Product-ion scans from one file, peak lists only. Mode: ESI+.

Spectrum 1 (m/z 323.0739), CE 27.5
> [323.0735,100]
> [248.8963,96]
> [206.8863,15]
> [112.8962,19]
> [94.9304,65]

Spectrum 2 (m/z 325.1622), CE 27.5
> [325.1621,100]
> [315.9659,1]
> [287.1329,1]
> [108.8796,1]

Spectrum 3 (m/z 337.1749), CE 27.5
> [337.1751,100]
> [226.1315,1]
> [223.8609,1]
> [222.1138,1]
> [133.8282,1]
> [95.0863,1]
> [95.0232,1]
> [88.8917,1]
> [81.0706,2]

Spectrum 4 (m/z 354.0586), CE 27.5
> [354.0560,74]
> [312.9845,33]
> [192.0049,66]
> [156.0765,33]
> [138.0553,100]
> [117.1063,30]
> [108.0378,32]

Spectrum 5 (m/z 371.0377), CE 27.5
> [371.0386,100]
> [224.2758,9]
> [200.9655,7]
> [136.0616,16]
> [72.0814,9]
> [70.0659,18]

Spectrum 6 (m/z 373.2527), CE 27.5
> [373.2525,100]
> [249.1638,16]
> [207.1168,15]
> [157.1013,17]
> [145.1012,15]
> [143.0857,15]
> [133.1013,16]
> [119.0859,27]
> [105.0702,26]
> [95.0497,15]
> [93.0705,17]
> [91.0548,15]
> [88.0764,33]
> [81.0706,19]

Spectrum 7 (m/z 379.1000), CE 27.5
> [379.1001,100]
> [372.9435,2]
> [217.0475,3]
> [167.8308,2]
> [136.0747,2]
> [121.9976,2]
> [120.0811,4]
> [84.0815,4]
> [72.0816,3]
> [70.0659,6]
> [58.0658,2]
> [54.8926,2]

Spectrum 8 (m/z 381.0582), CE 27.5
> [159.8445,99]
> [156.9224,95]
> [67.9137,100]

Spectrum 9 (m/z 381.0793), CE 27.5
> [381.0793,100]
> [205.3196,4]
> [162.0815,5]
> [114.2980,4]
> [83.8151,4]
> [70.1062,15]
> [66.9676,4]

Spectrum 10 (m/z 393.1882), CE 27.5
> [393.1880,100]
> [376.2841,1]
> [95.0497,1]
> [91.0548,1]
> [72.0816,3]

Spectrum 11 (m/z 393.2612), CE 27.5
> [393.2612,100]
> [70.3376,1]

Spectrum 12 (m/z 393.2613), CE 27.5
> [393.2612,100]
> [155.0103,1]
> [121.1011,1]
> [119.0857,1]
> [109.1012,1]
> [107.0861,1]
> [95.0861,1]
> [93.0705,1]
> [91.0551,1]
> [81.0705,2]
> [69.0706,1]
> [67.0551,1]
> [57.0708,1]
> [55.0549,1]

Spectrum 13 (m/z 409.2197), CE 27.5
> [409.2195,100]
> [335.1835,1]
> [72.0815,1]
> [70.0658,1]

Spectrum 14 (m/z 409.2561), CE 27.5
> [409.2560,100]
> [69.5055,1]

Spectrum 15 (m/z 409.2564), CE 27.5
> [409.2562,100]

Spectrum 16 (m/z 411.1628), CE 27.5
> [411.1587,100]
> [393.1371,1]
> [350.1493,1]
> [249.1071,1]
> [231.1352,1]
> [144.0219,1]
> [86.0968,1]
> [70.0657,3]

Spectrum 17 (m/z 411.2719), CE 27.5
> [411.2715,100]
> [179.0860,1]
> [145.1019,1]
> [138.0592,1]
> [119.0855,1]
> [109.1015,2]
> [107.0858,1]
> [91.0547,1]
> [81.0701,1]
> [72.0815,1]
> [67.0552,2]
> [63.9134,1]
> [61.0648,1]

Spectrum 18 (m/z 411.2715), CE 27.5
> [411.2714,100]
> [393.2598,2]
> [186.9979,1]

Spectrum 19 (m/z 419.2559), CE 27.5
> [404.1992,47]
> [389.1744,48]
> [307.1098,27]
> [251.0477,41]
> [171.1379,58]
> [105.0707,55]
> [95.0862,100]
> [93.0711,26]
> [81.0705,43]
> [69.0707,71]
> [67.0550,42]
> [57.0707,28]

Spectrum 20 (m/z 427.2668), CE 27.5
> [427.2671,100]
> [118.0992,1]
> [98.0475,1]
> [72.9056,1]
> [64.9513,1]

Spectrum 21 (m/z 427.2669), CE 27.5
> [427.2667,100]
> [229.0189,1]

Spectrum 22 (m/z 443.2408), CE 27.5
> [443.2394,100]
> [438.2026,14]
> [89.9693,13]
> [71.0233,13]
> [52.0366,14]

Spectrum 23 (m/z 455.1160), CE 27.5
> [455.1161,100]
> [310.2970,1]

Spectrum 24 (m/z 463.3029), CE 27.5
> [463.3030,100]
> [445.2909,1]
> [407.1017,1]
> [169.0473,1]
> [133.1014,1]
> [107.0858,1]
> [105.0702,1]
> [95.0861,1]
> [93.0707,1]
> [91.0544,1]
> [83.0498,1]
> [81.0708,1]
> [67.0549,2]
> [55.0551,1]

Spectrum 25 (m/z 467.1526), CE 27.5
> [467.1525,100]
> [317.0839,5]
> [172.0492,2]
> [127.0374,1]
> [84.0813,1]

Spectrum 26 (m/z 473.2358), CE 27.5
> [473.2359,100]
> [464.7585,1]
> [388.4634,1]
> [293.7085,1]
> [210.1483,1]
> [198.1494,1]
> [181.1573,1]
> [128.0712,1]
> [127.0539,1]
> [100.1125,2]
> [82.9187,1]
> [69.8936,3]

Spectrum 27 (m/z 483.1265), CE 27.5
> [483.1264,100]
> [472.7346,4]
> [465.3023,4]
> [347.3707,3]
> [219.0194,5]
> [182.1541,3]
> [158.9968,5]
> [116.9863,3]
> [98.9759,8]
> [86.0969,3]
> [84.0815,4]
> [71.0605,6]
> [70.0659,10]
> [55.0551,3]

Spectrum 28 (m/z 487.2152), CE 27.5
> [487.2151,100]
> [389.4771,2]
> [314.8032,2]
> [282.8122,2]
> [262.0348,2]
> [209.1013,2]
> [203.0510,2]
> [86.0968,2]
> [70.0658,2]
> [59.0196,2]

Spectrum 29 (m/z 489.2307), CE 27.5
> [489.2307,100]
> [357.1882,3]
> [70.0659,1]
> [69.1139,1]

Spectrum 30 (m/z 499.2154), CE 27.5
> [499.2154,100]
> [481.2986,1]
> [337.2570,2]
> [336.2551,1]
> [319.2470,2]
> [318.2432,1]
> [291.2139,1]
> [194.1904,1]
> [123.0445,1]
> [110.0970,1]
> [86.0973,1]
> [85.0291,1]
> [84.0817,1]
> [70.0660,2]

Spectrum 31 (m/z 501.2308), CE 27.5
> [501.2305,100]
> [483.2198,2]
> [369.1879,2]
> [335.0948,1]
> [70.0658,1]

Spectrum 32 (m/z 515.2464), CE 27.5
> [515.2458,100]
> [316.3148,1]
> [210.1489,1]
> [202.9620,1]
> [202.9435,1]
> [182.9416,1]
> [182.1550,1]
> [173.0016,1]
> [100.1126,2]
> [55.0548,1]
> [55.0185,1]

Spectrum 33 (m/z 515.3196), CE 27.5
> [515.3196,100]
> [313.2748,1]
> [224.1899,1]
> [203.0525,1]
> [87.0446,1]

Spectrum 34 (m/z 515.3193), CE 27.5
> [515.3192,100]
> [69.3303,2]

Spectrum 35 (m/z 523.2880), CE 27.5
> [523.2878,100]
> [95.0860,1]

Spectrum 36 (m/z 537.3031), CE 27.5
> [537.3033,100]

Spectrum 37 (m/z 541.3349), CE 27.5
> [541.3348,100]
> [311.2952,1]
> [256.2650,1]
> [95.0863,1]
> [93.0706,1]
> [88.0763,1]
> [81.0706,1]
> [79.0549,1]
> [67.0552,1]
> [55.0550,1]

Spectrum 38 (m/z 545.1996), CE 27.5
> [545.1992,100]
> [84.0815,1]
> [70.0659,1]
> [69.0182,2]

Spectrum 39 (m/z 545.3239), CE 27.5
> [545.3209,100]
> [491.1325,15]
> [211.8087,14]
> [189.1044,14]
> [163.1124,18]
> [107.0495,21]
> [105.0707,24]
> [81.0706,31]
> [79.0549,19]
> [69.0703,16]
> [67.0547,18]
> [55.0552,25]

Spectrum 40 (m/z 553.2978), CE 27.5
> [553.2983,100]
> [391.2477,1]
> [203.0531,1]
> [157.0496,1]
> [120.0815,1]
> [62.0651,1]

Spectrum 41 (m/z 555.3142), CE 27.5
> [555.3137,100]
> [552.9528,1]
> [537.3014,1]
> [393.2615,1]
> [254.2719,1]
> [201.2373,1]
> [124.0395,2]
> [101.8602,1]
> [99.9841,1]

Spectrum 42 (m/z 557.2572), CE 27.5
> [557.2552,100]
> [395.1123,2]
> [380.8798,1]
> [365.1044,1]
> [323.3551,1]
> [305.0820,1]
> [203.9987,1]
> [201.1233,1]
> [184.0202,1]
> [144.9603,1]
> [86.0971,1]
> [84.0814,1]
> [72.0816,3]
> [70.0659,3]

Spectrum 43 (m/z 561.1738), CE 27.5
> [561.1737,100]
> [354.0816,22]
> [322.0673,23]
> [208.0053,19]
> [86.0971,45]
> [84.0813,18]
> [80.9504,17]
> [72.0816,28]
> [70.0659,38]

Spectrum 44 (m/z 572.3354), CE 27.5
> [572.3287,100]
> [297.0933,12]
> [276.2346,12]
> [146.9718,12]
> [109.1018,12]
> [107.0861,14]
> [95.0854,15]
> [93.0703,21]
> [89.0604,21]
> [81.0707,31]
> [67.0551,26]
> [55.0549,13]

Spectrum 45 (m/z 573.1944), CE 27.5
> [573.1933,100]
> [411.1454,1]
> [309.0958,1]
> [293.9392,1]
> [163.8248,1]
> [159.0407,1]
> [129.1024,1]
> [86.0971,2]
> [84.0816,1]
> [72.0813,1]
> [70.0659,1]

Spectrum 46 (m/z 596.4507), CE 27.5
> [503.3704,59]
> [302.8230,45]
> [267.1586,74]
> [199.9651,45]
> [160.9423,46]
> [155.1155,43]
> [154.8882,45]
> [131.0869,46]
> [93.0702,50]
> [91.0546,49]
> [81.0706,67]
> [79.0549,82]
> [67.0549,100]
> [57.0706,45]

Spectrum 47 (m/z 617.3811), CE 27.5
> [617.3834,100]
> [415.1466,12]
> [388.0719,14]
> [192.8469,12]
> [105.0701,16]
> [95.0859,12]
> [93.0705,17]
> [87.0447,42]
> [81.0708,24]
> [69.0707,17]
> [67.0549,17]
> [57.0708,21]
> [55.0551,13]

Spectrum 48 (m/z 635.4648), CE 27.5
> [635.4653,100]
> [605.6757,2]
> [490.2056,2]
> [357.2406,4]
> [335.2607,2]
> [109.1018,3]
> [107.0862,2]
> [95.0861,3]
> [93.0707,2]
> [83.0864,2]
> [81.0706,3]
> [79.0553,2]
> [69.0709,2]
> [67.0551,4]

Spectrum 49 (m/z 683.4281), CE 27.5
> [683.4271,100]
> [665.4504,5]
> [133.8447,5]
> [122.8853,4]
> [95.0858,4]
> [84.0518,4]
> [81.0704,7]
> [69.0018,3]
> [67.0550,7]

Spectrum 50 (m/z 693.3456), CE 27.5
> [693.3454,100]
> [321.0495,1]
> [103.9483,1]
> [98.9760,1]

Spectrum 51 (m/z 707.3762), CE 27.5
> [707.3752,100]
> [184.0736,1]
> [87.0445,2]
> [81.0704,1]
> [67.0552,1]
> [57.0707,1]
> [56.0881,1]

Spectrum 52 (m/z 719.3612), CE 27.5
> [719.3610,100]
> [421.4839,1]
> [184.0745,1]
> [104.9194,1]
> [67.0552,1]

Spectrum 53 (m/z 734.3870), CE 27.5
> [734.3867,100]
> [535.2672,2]
> [150.9629,1]
> [141.9340,1]
> [93.0707,1]

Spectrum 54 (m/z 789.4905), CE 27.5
> [789.4911,100]
> [613.4373,1]
> [211.0921,1]
> [153.8966,1]
> [102.9912,1]

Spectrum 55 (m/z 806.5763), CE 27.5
> [806.5757,100]
> [746.5625,2]
> [492.2973,3]
> [443.4977,1]
> [390.2970,2]
> [367.2505,1]
> [335.2583,2]
> [185.0408,1]
> [95.0862,2]
> [93.0705,1]
> [81.0709,2]
> [79.0551,1]
> [67.0551,3]
> [57.0342,2]

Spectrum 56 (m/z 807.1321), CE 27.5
> [670.0044,100]
> [389.6654,88]
> [369.7684,84]
> [231.0276,79]

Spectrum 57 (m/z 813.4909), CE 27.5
> [813.4909,100]
> [128.9560,8]
> [58.0530,6]

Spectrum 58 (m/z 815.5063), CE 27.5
> [815.5065,100]
> [471.4427,2]
> [425.1575,2]
> [202.3864,2]
> [183.6209,2]
> [114.8093,2]
> [71.2100,2]
> [69.5607,2]

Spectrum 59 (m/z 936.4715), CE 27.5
> [936.4713,100]
> [658.2499,1]

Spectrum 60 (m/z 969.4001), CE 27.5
> [725.3173,78]
> [636.2538,96]
> [624.2544,89]
> [618.2431,76]
> [606.2430,70]
> [341.1492,69]
> [309.1235,86]
> [281.1284,87]
> [265.1334,92]
> [253.1332,74]
> [251.1178,84]
> [239.1177,87]
> [166.0862,100]
> [138.0914,77]

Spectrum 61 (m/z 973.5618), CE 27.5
> [540.3240,7]
> [539.3190,100]
> [321.2274,6]

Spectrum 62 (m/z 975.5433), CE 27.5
> [975.5453,100]
> [829.3925,3]
> [616.4956,5]
> [84.0242,3]
> [81.0706,3]

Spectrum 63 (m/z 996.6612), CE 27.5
> [321.2979,6]
> [320.2947,100]
> [303.2889,5]
> [302.2841,82]
> [131.0856,4]
> [105.0703,4]
> [91.0548,25]
> [69.0707,4]

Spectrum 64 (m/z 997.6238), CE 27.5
> [520.3398,19]
> [184.0734,100]
> [125.0001,21]
> [104.1075,3]
> [86.0970,29]
